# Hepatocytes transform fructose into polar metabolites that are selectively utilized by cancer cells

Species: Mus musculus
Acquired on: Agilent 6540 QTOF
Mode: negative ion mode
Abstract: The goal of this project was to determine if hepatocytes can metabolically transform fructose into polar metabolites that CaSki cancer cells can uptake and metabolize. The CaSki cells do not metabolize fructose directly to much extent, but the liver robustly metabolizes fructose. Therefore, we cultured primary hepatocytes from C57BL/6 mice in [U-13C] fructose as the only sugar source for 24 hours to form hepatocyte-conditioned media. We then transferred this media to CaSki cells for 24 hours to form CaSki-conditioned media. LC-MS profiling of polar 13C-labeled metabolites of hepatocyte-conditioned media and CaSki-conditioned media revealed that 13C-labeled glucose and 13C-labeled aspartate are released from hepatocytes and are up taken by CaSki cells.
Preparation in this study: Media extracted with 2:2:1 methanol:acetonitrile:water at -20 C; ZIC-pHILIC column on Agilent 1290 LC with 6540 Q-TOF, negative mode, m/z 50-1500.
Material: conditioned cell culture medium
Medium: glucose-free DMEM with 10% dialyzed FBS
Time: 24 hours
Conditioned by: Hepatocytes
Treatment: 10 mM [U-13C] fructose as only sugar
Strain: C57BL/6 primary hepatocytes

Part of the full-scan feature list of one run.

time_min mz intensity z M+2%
9.84 262.957 9.8e2 - -
9.84 182.997 8.2e2 - -
9.84 106.005 7.6e2 - -
9.86 178.039 1.3e3 - -
9.86 330.905 9.1e2 - -
9.86 203.062 8.8e2 - -
9.88 324.984 2.0e3 - -
9.88 171.006 1.9e3 - -
9.88 165.029 1.2e3 - -
9.88 200.972 1.0e3 - -
9.88 338.974 9.3e2 - -
9.88 257.940 7.1e2 - -
9.89 262.962 1.2e3 - -
9.89 118.999 7.5e2 - -
9.89 488.969 6.4e2 - -
9.89 340.911 6.4e2 - -
9.89 299.975 6.4e2 - -
9.89 220.990 5.7e2 - -
9.91 173.050 7.6e2 - -
9.91 299.970 7.4e2 - -
9.91 372.977 5.7e2 - -
9.93 288.974 1.9e3 - -
9.94 189.039 1.4e3 - -
9.94 199.058 9.1e2 - -
9.94 111.006 8.9e2 - -
9.94 132.869 7.6e2 - -
9.94 118.960 7.1e2 - -
9.94 176.845 6.8e2 - -
9.96 59.014 1.8e3 - -
9.96 208.033 1.8e3 - -
9.96 119.028 8.6e2 - -
9.98 106.007 8.9e2 - -
9.98 282.991 6.6e2 - -
9.98 544.973 6.3e2 - -
9.98 174.902 5.9e2 - -
9.99 274.108 1.6e3 - -
9.99 256.072 8.6e2 - -
9.99 142.019 8.2e2 - -
9.99 212.917 6.9e2 - -
9.99 220.993 6.0e2 - -
